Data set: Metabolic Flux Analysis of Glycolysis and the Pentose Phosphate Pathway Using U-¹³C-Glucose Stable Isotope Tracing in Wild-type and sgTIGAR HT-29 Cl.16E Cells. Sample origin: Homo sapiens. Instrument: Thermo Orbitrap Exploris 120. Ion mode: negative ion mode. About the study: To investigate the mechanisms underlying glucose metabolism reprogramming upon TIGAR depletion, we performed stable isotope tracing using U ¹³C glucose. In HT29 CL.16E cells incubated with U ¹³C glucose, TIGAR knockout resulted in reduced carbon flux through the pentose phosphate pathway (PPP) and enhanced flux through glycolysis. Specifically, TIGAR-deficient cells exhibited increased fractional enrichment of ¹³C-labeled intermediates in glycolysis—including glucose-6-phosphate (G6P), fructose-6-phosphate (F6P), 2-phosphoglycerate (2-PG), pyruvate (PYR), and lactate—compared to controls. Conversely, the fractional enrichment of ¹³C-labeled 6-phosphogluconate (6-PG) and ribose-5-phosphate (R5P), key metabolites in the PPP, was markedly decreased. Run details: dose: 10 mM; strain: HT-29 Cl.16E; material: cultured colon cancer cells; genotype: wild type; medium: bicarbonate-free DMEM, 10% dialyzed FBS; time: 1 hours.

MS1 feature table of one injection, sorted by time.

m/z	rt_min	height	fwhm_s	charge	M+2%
487.1781	4.55	9.0e5	2	1	-
212.0289	4.55	6.6e5	4	-	-
332.0899	4.55	5.6e5	2	-	-
499.2183	4.55	5.0e5	3	-	-
83.0251	4.55	4.3e5	3	-	-
231.0369	4.55	3.4e5	4	-	-
428.0639	4.55	3.3e5	2	-	-
406.0819	4.55	2.9e5	2	-	-
413.0942	4.55	2.6e5	2	-	-
324.0789	4.55	2.4e5	2	-	-
331.1139	4.55	1.8e5	2	-	-
314.1102	4.56	1.6e6	1	-	-
257.0755	4.56	6.0e5	2	-	-
295.1023	4.56	5.6e5	4	-	-
137.0357	4.56	5.5e5	3	-	-
363.1021	4.56	5.4e5	3	-	-
303.0809	4.56	4.1e5	3	-	-
333.0918	4.56	2.7e5	4	-	-
269.0878	4.56	2.4e5	2	-	-
110.0724	4.56	2.0e5	5	-	-
229.0716	4.56	2.0e5	2	-	-
243.0599	4.56	2.0e5	3	-	-
738.1391	4.56	2.0e5	1	-	-
493.1982	4.56	1.8e5	1	-	-
129.0580	4.56	5.7e5	3	-	-
329.0870	4.56	4.5e5	3	-	-
574.1330	4.56	2.4e5	2	-	-
656.1361	4.56	2.1e5	2	-	-
150.0172	4.56	2.0e5	4	-	-
298.1021	4.56	1.8e5	3	-	-
203.0866	4.57	1.2e6	4	-	-
317.1263	4.57	4.0e5	3	1	-
203.0822	4.57	3.5e5	3	-	-
357.0768	4.57	3.0e5	3	-	-
78.2786	4.57	1.8e5	2	-	-
84.0455	4.57	7.9e5	3	-	-
559.1220	4.57	7.8e5	3	1	-
727.1732	4.57	7.0e5	2	1	-
731.2181	4.57	6.9e5	2	1	-
649.2150	4.57	6.4e5	2	1	18
112.0517	4.57	6.2e5	7	-	-
417.0979	4.57	4.2e5	3	-	-
585.1490	4.57	3.2e5	2	-	-
817.2659	4.57	3.0e5	2	-	-
99.0564	4.57	3.0e5	2	-	-
895.2241	4.57	2.1e5	3	-	-
563.1670	4.57	1.1e6	2	1	11
645.1701	4.57	9.6e5	2	1	11
813.2213	4.57	4.3e5	2	-	-
335.0949	4.57	3.6e5	3	-	-
82.0298	4.57	2.3e5	3	-	-
899.2696	4.57	2.1e5	2	-	-
97.0407	4.57	1.9e5	4	-	-
98.0247	4.57	1.8e5	4	-	-
395.1159	4.58	1.6e6	3	1	-
203.0205	4.58	7.3e5	4	-	-
125.0357	4.58	5.1e5	3	-	-
503.1460	4.58	2.2e5	2	-	-
753.2005	4.58	2.0e5	2	-	-
477.1190	4.58	1.1e6	3	1	-
146.0590	4.58	9.4e5	4	-	-
101.0720	4.58	9.3e5	3	-	-
309.0681	4.58	8.2e5	4	-	-
249.0469	4.58	7.6e5	5	-	-
499.1010	4.58	5.0e5	3	-	-
205.0175	4.58	3.5e5	4	-	-
581.1041	4.58	3.5e5	3	-	-
809.1762	4.58	3.3e5	2	-	-
667.1518	4.58	2.9e5	2	-	-
641.1251	4.59	7.7e5	3	-	-
168.9893	4.59	7.2e5	5	-	-
168.0471	4.59	2.1e5	3	-	-
723.1282	4.59	3.7e5	3	1	-
829.0923	4.59	2.5e5	2	1	-
805.1316	4.59	2.3e5	3	1	-
413.0530	4.60	8.5e5	5	1	-
391.0710	4.60	7.4e5	5	-	-
473.0741	4.60	6.1e5	5	-	-
331.0500	4.60	5.8e5	5	-	-
663.1070	4.60	2.5e5	3	-	-
637.0803	4.60	4.2e5	3	1	-
137.0357	4.60	3.8e5	1	-	-
495.0561	4.61	5.8e5	3	1	-
555.0772	4.61	5.2e5	4	1	-
577.0591	4.61	4.9e5	3	1	-
743.0448	4.61	3.1e5	3	-	-
280.0286	4.61	2.3e5	4	-	-
659.0623	4.61	2.3e5	3	-	-
306.0264	4.61	3.3e5	5	-	-
719.0835	4.61	2.9e5	4	-	-
825.0475	4.61	2.3e5	3	1	-
683.0233	4.61	1.9e5	3	-	-
223.0282	4.62	4.6e5	5	1	-
154.9474	4.62	4.3e5	2	-	-
469.0292	4.62	1.3e6	4	-	-
260.0234	4.62	2.7e5	2	-	-
656.9966	4.63	7.2e5	4	1	-
821.0026	4.63	2.9e5	3	1	-
509.0217	4.63	2.5e5	4	1	-
672.9707	4.63	2.1e5	3	-	-
